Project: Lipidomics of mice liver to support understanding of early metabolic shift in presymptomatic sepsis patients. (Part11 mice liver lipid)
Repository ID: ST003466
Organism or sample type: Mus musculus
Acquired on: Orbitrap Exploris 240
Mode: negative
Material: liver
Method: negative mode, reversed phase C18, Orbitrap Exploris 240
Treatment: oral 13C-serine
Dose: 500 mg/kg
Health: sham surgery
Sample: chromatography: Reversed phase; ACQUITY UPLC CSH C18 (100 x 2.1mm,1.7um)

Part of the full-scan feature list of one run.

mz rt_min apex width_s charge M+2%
859.105 5.28 7.5e6 5 1 63
779.115 5.28 4.8e6 5 1 92
202.079 5.28 1.9e6 6 1 -
789.144 5.28 7.6e5 6 - -
743.139 5.29 2.5e7 5 1 57
806.134 5.29 3.4e6 6 1 60
868.003 5.29 1.7e6 5 1 -
857.131 5.30 4.0e6 6 1 -
878.032 5.30 2.7e6 5 1 94
870.001 5.30 2.1e6 5 1 43
806.497 5.33 9.0e5 6 1 36
848.544 5.35 1.3e6 7 1 19
822.070 5.40 9.7e5 5 1 107
813.174 5.41 3.2e6 6 1 48
893.155 5.41 9.3e5 5 1 88
857.518 5.52 4.8e6 6 1 18
743.139 5.53 4.6e6 5 1 57
878.032 5.53 1.7e6 5 1 85
857.132 5.53 9.9e5 5 1 -
779.115 5.53 8.5e5 5 1 93
870.001 5.53 7.5e5 5 1 55
859.106 5.54 4.0e6 5 1 58
1009.125 5.65 9.0e5 6 1 76
874.560 5.67 2.3e6 7 1 21
893.155 5.67 1.3e6 6 1 71
883.533 5.70 2.0e6 7 1 17
760.492 5.71 2.1e6 6 1 18
833.518 5.71 1.1e6 6 1 18
210.950 5.72 1.1e6 75 - -
824.544 5.73 1.1e6 7 1 19
829.115 5.74 1.0e6 6 1 56
893.155 5.83 2.0e6 7 1 68
1009.124 5.83 1.5e6 7 1 75
769.148 5.87 1.3e6 6 1 47
859.534 5.90 8.1e5 7 1 19
806.135 5.95 9.8e5 6 1 58
859.105 5.96 5.5e6 5 1 62
789.144 5.96 4.8e6 6 1 56
743.139 5.96 4.6e6 6 1 56
800.544 5.96 4.5e6 13 1 16
857.131 5.96 3.1e6 6 1 -
779.115 5.96 2.4e6 6 1 77
878.032 5.96 1.2e6 7 1 85
868.003 5.96 9.5e5 6 1 103
206.973 6.04 3.4e6 67 - -
256.955 6.05 1.0e6 75 - -
493.242 6.05 6.9e5 12 1 -
786.507 6.06 2.4e6 6 1 18
845.146 6.06 2.3e6 5 1 55
850.560 6.07 3.7e6 8 1 15
797.165 6.07 2.9e6 5 1 48
746.169 6.07 9.6e5 5 1 64
824.544 6.08 1.3e6 8 1 -
719.149 6.08 9.6e5 5 1 79
729.177 6.10 2.3e7 6 1 48
521.082 6.10 3.1e6 7 1 32
611.133 6.10 2.1e6 7 1 37
976.134 6.10 1.1e6 9 1 75
593.122 6.10 8.1e5 5 - -
947.178 6.14 1.9e7 10 1 70
867.186 6.14 7.9e6 7 1 94
877.215 6.15 5.2e7 6 1 71
239.060 6.15 3.0e7 6 - -
313.078 6.15 1.4e7 6 1 14
240.059 6.15 3.7e6 6 1 7
241.056 6.15 3.1e6 6 - -
202.079 6.15 2.9e6 9 1 -
894.205 6.15 2.4e6 7 1 77
224.027 6.15 1.8e6 6 1 -
736.492 6.15 1.6e6 7 1 17
387.097 6.15 1.3e6 6 1 22
903.211 6.15 1.3e6 7 1 72
997.160 6.15 7.8e5 9 1 90
945.204 6.15 7.0e5 8 1 -
223.028 6.16 1.4e7 6 - -
297.047 6.16 1.8e6 5 1 12
225.025 6.16 1.5e6 6 - -
893.155 6.17 1.0e6 6 1 60
760.492 6.19 1.1e6 6 1 22
958.072 6.20 2.9e6 11 1 52
956.073 6.20 2.1e6 11 1 -
966.103 6.20 2.1e6 10 1 109
719.149 6.29 1.1e7 6 1 76
799.139 6.29 9.9e6 6 1 57
729.177 6.30 4.4e7 6 1 52
746.168 6.30 3.8e6 6 1 49
810.035 6.30 2.5e6 6 1 51
611.133 6.30 1.0e6 6 1 40
593.122 6.31 1.8e7 6 1 42
683.172 6.31 8.5e6 6 1 48
797.165 6.31 8.5e6 7 1 -
808.037 6.31 2.1e6 6 1 -
521.083 6.31 1.4e6 6 1 38
755.174 6.31 7.6e5 6 1 38
771.147 6.31 7.2e5 6 1 -
818.066 6.32 3.6e6 5 1 84
828.095 6.32 1.2e6 5 1 38
871.533 6.32 7.6e5 6 1 15
826.560 6.33 9.3e6 7 1 16
894.547 6.33 1.0e6 8 1 23
817.157 6.34 1.4e6 6 1 64
933.125 6.35 9.0e5 10 1 81
256.955 6.36 9.3e5 18 - -
206.973 6.37 2.7e6 16 1 2
762.507 6.52 1.5e6 6 1 21
736.492 6.52 1.2e6 6 1 -
799.139 6.53 2.7e7 7 1 52
818.065 6.53 1.2e7 5 1 78
828.094 6.53 6.6e6 5 1 54
593.074 6.53 9.6e5 3 - -
808.037 6.54 6.0e6 5 1 104
771.146 6.54 1.2e6 6 1 74
842.146 6.54 8.1e5 4 1 39
816.071 6.54 7.3e5 5 1 -
203.074 6.54 7.3e5 5 - -
719.149 6.55 1.4e7 7 1 82
797.165 6.55 7.2e6 8 - -
746.168 6.55 5.7e6 7 1 55
729.177 6.55 3.0e6 8 1 42
755.174 6.55 2.3e6 8 1 49
203.087 6.55 1.2e6 8 - -
751.159 6.55 7.9e5 6 1 32
683.172 6.56 2.9e7 7 1 46
202.079 6.56 4.9e6 7 1 -
521.082 6.56 1.4e6 7 1 45
773.068 6.56 1.2e6 8 1 87
740.547 6.56 9.4e5 6 1 -
661.109 6.56 8.3e5 6 - -
201.071 6.56 7.3e5 6 - -
849.123 6.56 7.0e5 8 - -
593.122 6.57 1.7e8 7 1 43
639.128 6.57 1.0e7 7 1 44
800.544 6.57 3.1e6 7 1 15
594.171 6.57 8.7e5 3 - -
798.165 6.58 4.9e6 8 - -
556.218 6.61 8.1e5 7 - -
550.183 6.61 7.4e5 7 1 -
546.189 6.63 2.2e6 7 1 91
547.322 6.63 1.0e6 7 1 -
591.329 6.65 1.4e6 7 1 6
221.025 6.71 1.3e6 27 - -
206.973 6.72 7.3e6 28 - -
939.161 6.73 1.1e6 7 1 90
747.565 6.74 2.5e6 6 1 17
817.157 6.77 2.4e6 6 1 62
202.079 6.77 1.3e6 11 - -
727.107 6.77 1.2e6 6 - -
728.108 6.77 8.7e5 6 - -
850.560 6.79 6.5e7 9 1 20
918.547 6.80 4.0e6 11 1 23
980.517 6.81 1.9e6 11 1 -
738.507 6.81 1.4e6 9 - -
840.531 6.83 1.2e6 12 1 -
893.155 6.84 3.7e6 9 1 74
493.242 6.84 1.3e6 23 - -
803.104 6.84 1.1e6 8 1 64
986.534 6.84 8.3e5 12 1 25
1048.504 6.84 8.2e5 12 1 29
210.950 6.90 1.7e6 24 - -
299.002 6.90 7.2e5 30 1 -
256.955 6.99 1.6e6 26 - -
876.575 7.01 5.5e6 9 1 24
834.528 7.02 3.4e6 8 1 29
304.914 7.14 7.3e5 21 - -
898.087 7.15 7.7e5 6 1 48
887.193 7.16 3.9e6 6 1 57
776.544 7.17 1.6e6 9 1 17
953.536 7.21 1.7e6 7 1 17
1015.507 7.21 1.1e6 6 1 18
817.158 7.21 6.9e5 5 1 57
885.549 7.25 5.1e7 8 1 17
766.520 7.29 8.6e5 10 1 -
762.508 7.32 6.5e7 9 1 18
826.560 7.32 4.1e7 10 1 17
830.494 7.33 2.1e6 12 1 22
892.465 7.33 1.4e6 12 1 20
956.517 7.37 1.0e6 13 1 -
894.547 7.38 1.9e6 13 1 19
210.950 7.42 1.6e6 8 - -
256.955 7.42 1.5e6 8 - -
493.242 7.42 1.1e6 9 1 6
852.575 7.48 7.8e6 11 - -
869.165 7.48 3.2e6 6 1 89
947.181 7.48 2.3e6 6 1 69
896.186 7.48 1.2e6 5 1 70
903.152 7.48 1.0e6 6 - -
904.152 7.48 1.0e6 5 1 51
932.103 7.48 8.5e5 7 - -
918.481 7.49 7.8e5 6 1 26
856.510 7.50 1.3e6 6 1 25
853.579 7.51 4.3e6 11 1 10
813.538 7.51 9.7e5 6 1 12
747.517 7.51 9.6e5 8 - -
743.139 7.52 6.4e7 7 1 58
833.188 7.52 5.6e6 6 1 61
789.144 7.52 4.0e6 7 1 54
810.528 7.52 3.5e6 8 1 26
815.178 7.52 1.5e6 7 1 -
861.550 7.52 1.1e6 6 1 23
933.103 7.52 8.8e5 5 1 -
788.523 7.53 2.0e7 8 1 19
817.156 7.53 4.5e6 7 1 70
727.108 7.54 2.4e6 7 - -
728.108 7.54 1.8e6 7 - -
729.107 7.54 1.4e6 6 1 22
203.087 7.54 7.4e5 12 - -
803.196 7.56 4.0e6 7 1 57
202.079 7.56 2.7e6 13 1 -
802.560 7.61 9.3e7 10 1 16
792.531 7.61 1.4e6 13 - -
667.141 7.63 2.7e7 7 1 48
595.101 7.63 1.1e7 7 1 41
713.146 7.63 3.7e6 7 1 46
932.517 7.64 2.3e6 12 1 20
593.122 7.65 8.7e5 9 1 -
870.547 7.66 4.3e6 12 1 17
793.535 7.66 7.5e5 13 - -
871.183 7.67 7.6e5 9 1 -
873.157 7.68 1.6e6 7 1 70
902.112 7.68 1.0e6 6 1 50
938.534 7.68 9.0e5 13 1 19
1000.505 7.68 8.5e5 15 1 23
793.168 7.68 7.8e5 7 - -
206.973 7.71 6.0e6 35 - -
221.025 7.71 1.1e6 20 1 -
256.955 7.73 1.5e6 18 - -
210.950 7.74 1.7e6 18 - -
299.002 7.75 7.0e5 19 1 -
843.167 7.78 1.0e6 7 1 49
567.088 7.83 7.6e5 8 1 35
828.575 7.85 1.0e7 11 1 18
743.138 7.85 2.8e6 8 1 54
896.563 7.85 9.4e5 13 1 19
833.189 7.85 9.0e5 7 1 65
738.508 7.86 2.9e7 9 1 18
806.495 7.86 2.3e6 9 1 19
868.465 7.87 1.4e6 9 1 21
936.452 7.89 7.0e5 10 1 -
1031.094 7.98 1.2e6 13 - -
304.914 7.98 7.9e5 106 - -
1032.091 8.00 1.9e6 12 1 66
1043.120 8.00 1.5e6 16 - -
1019.222 8.00 1.1e6 11 - -
225.025 8.02 7.2e5 7 - -
951.234 8.03 3.9e7 9 1 80
1021.197 8.03 1.4e7 12 1 83
313.078 8.03 1.4e7 9 1 14
223.028 8.03 6.3e6 8 - -
941.205 8.03 5.9e6 9 1 109
297.047 8.03 1.9e6 9 - -
387.097 8.03 1.7e6 9 1 21
977.230 8.03 1.0e6 9 1 70
1071.179 8.03 8.3e5 12 1 73
239.060 8.04 9.8e6 9 - -
968.224 8.04 2.4e6 10 1 84
1030.093 8.04 1.4e6 13 - -
240.059 8.04 1.3e6 7 1 -
1020.223 8.04 9.8e5 10 - -
241.056 8.04 9.4e5 9 - -
224.027 8.04 8.4e5 7 - -
461.116 8.05 1.3e6 8 1 31
1042.120 8.08 2.1e6 14 - -
764.523 8.09 2.1e7 10 1 16
202.079 8.09 2.1e6 16 1 -
1040.122 8.09 1.8e6 14 1 -
1044.118 8.09 1.0e6 14 - -
1035.090 8.09 7.5e5 12 - -
962.468 8.09 7.4e5 10 1 28
832.510 8.10 2.0e6 10 1 18
887.565 8.10 1.6e6 8 - -
1050.152 8.11 1.3e6 14 1 73
894.481 8.12 1.1e6 11 - -
888.569 8.13 8.1e5 9 1 -
743.139 8.14 5.0e7 9 1 58
797.604 8.14 2.4e6 9 1 16
896.185 8.14 1.9e6 9 1 72
833.189 8.15 5.1e6 9 1 72
869.165 8.15 5.1e6 9 1 97
903.152 8.15 2.3e6 8 1 70
815.178 8.15 1.4e6 8 1 60
947.181 8.16 4.4e6 9 1 72
789.144 8.16 4.0e6 9 1 55
932.105 8.17 1.6e6 5 1 62
906.151 8.17 8.4e5 8 1 21
567.088 8.20 1.7e6 8 1 35
714.508 8.21 1.6e7 9 1 13
782.495 8.21 1.5e6 9 1 20
521.083 8.21 7.5e5 7 - -
844.465 8.23 8.5e5 9 - -
828.575 8.24 5.9e6 10 1 16
667.141 8.25 1.9e6 9 1 48
746.512 8.28 1.4e6 9 1 18
776.523 8.43 8.7e5 9 1 22
740.523 8.46 7.4e6 10 1 16
808.510 8.47 8.6e5 9 1 17
764.523 8.69 1.2e6 14 1 18
722.513 8.97 2.1e6 10 1 13
878.591 9.03 1.2e7 10 1 21
946.578 9.03 1.4e6 10 1 25
1008.549 9.03 7.7e5 10 1 24
817.157 9.04 2.4e6 8 1 65
727.107 9.04 1.0e6 8 1 55
1021.199 9.04 7.2e5 10 1 72
256.955 9.05 1.6e6 89 - -
493.242 9.05 1.0e6 20 - -
299.002 9.05 7.9e5 45 - -
752.523 9.10 1.1e6 10 1 -
778.560 9.13 2.5e6 11 1 13
794.547 9.44 7.0e5 13 - -
1002.520 9.45 7.0e5 13 - -
804.575 9.47 1.9e7 12 1 16
872.563 9.47 2.1e6 13 1 18
817.157 9.48 2.9e6 12 1 64
934.533 9.48 1.1e6 12 1 -
727.107 9.49 1.2e6 11 1 58
961.212 9.51 3.0e6 10 1 69
1021.200 9.53 9.9e5 12 1 85
907.207 9.53 9.6e5 11 1 76
945.182 9.55 8.0e5 10 1 51
943.184 9.55 7.2e5 12 1 -
573.485 9.66 8.2e5 9 - -
582.510 9.67 5.6e6 8 1 14
650.497 9.67 2.5e6 8 1 15
202.079 9.68 1.1e6 14 1 -
599.500 9.68 9.7e5 9 1 14
572.481 9.69 2.1e6 8 - -
922.578 9.69 1.8e6 13 1 -
920.496 9.70 1.3e6 13 1 24
984.548 9.70 9.2e5 14 - -
1085.128 9.71 7.3e5 9 1 109
790.539 9.72 2.9e7 11 1 20
854.591 9.72 2.0e7 12 1 18
858.526 9.72 2.3e6 12 1 21
803.105 9.77 3.9e6 12 1 64
830.591 9.80 1.4e6 14 1 -
766.539 10.07 7.6e5 9 1 18
206.973 10.08 5.9e6 24 - -
210.950 10.10 1.7e6 89 - -
893.155 10.11 2.0e6 10 1 78
960.549 10.11 1.5e6 12 1 21
820.562 10.11 8.8e5 12 1 45
1028.536 10.11 8.2e5 14 1 23
830.591 10.12 2.7e7 12 1 17
965.195 10.12 3.9e6 8 1 82
898.578 10.12 2.7e6 12 1 20
803.105 10.12 7.6e5 9 1 57
966.565 10.12 7.3e5 12 1 22
875.145 10.14 1.4e6 8 - -
221.025 10.14 1.1e6 24 - -
876.145 10.15 1.3e6 8 1 47
202.079 10.15 1.0e6 12 1 -
1025.161 10.24 2.2e6 12 1 91
304.914 10.31 8.1e5 37 - -
1116.139 10.40 3.0e6 16 1 47
1114.140 10.40 2.2e6 16 1 -
1125.172 10.40 2.1e6 12 1 58
1104.112 10.40 1.1e6 20 - -
902.513 10.42 1.0e6 16 - -
907.207 10.43 9.2e5 8 1 77
743.139 10.44 7.3e6 8 1 58
817.157 10.44 1.2e6 10 1 61
834.526 10.47 4.9e6 14 1 19
896.496 10.47 2.8e6 14 1 -
203.087 10.47 7.7e5 11 - -
766.539 10.48 6.2e7 12 1 17
313.078 10.48 9.8e6 10 1 14
1045.241 10.48 1.6e6 12 1 -
224.027 10.48 9.8e5 9 - -
965.488 10.48 7.5e5 16 1 -
864.506 10.48 7.2e5 15 1 24
202.079 10.49 3.1e6 12 1 -
225.025 10.49 9.1e5 10 - -
223.028 10.50 6.9e6 10 - -
297.047 10.50 1.5e6 10 - -
1025.252 10.51 4.3e7 10 1 92
239.060 10.51 8.1e6 10 - -
387.097 10.51 3.3e6 10 1 -
1124.170 10.51 1.9e6 13 - -
1093.240 10.51 1.6e6 12 1 -
1017.222 10.52 5.0e6 12 1 54
1015.224 10.52 4.3e6 12 1 -
1106.110 10.52 1.6e6 19 1 -
240.058 10.52 1.2e6 9 - -
241.056 10.52 8.6e5 10 - -
1042.242 10.53 2.7e6 12 1 96
1051.249 10.53 8.8e5 12 1 -
964.484 10.54 1.2e6 16 - -
1095.216 10.58 7.4e6 18 1 92
792.554 10.62 1.8e6 10 1 20
1105.112 10.62 1.0e6 20 - -
1108.108 10.62 9.8e5 20 - -
776.340 10.86 1.0e6 12 1 95
777.473 10.88 1.3e6 11 1 -
705.512 10.88 1.1e6 10 1 11
872.496 10.91 7.7e5 11 1 18
742.539 10.94 1.1e7 11 1 15
206.973 10.94 3.7e6 38 1 2
810.526 10.94 1.3e6 11 1 16
210.950 10.94 1.2e6 40 - -
256.955 10.94 1.1e6 42 - -
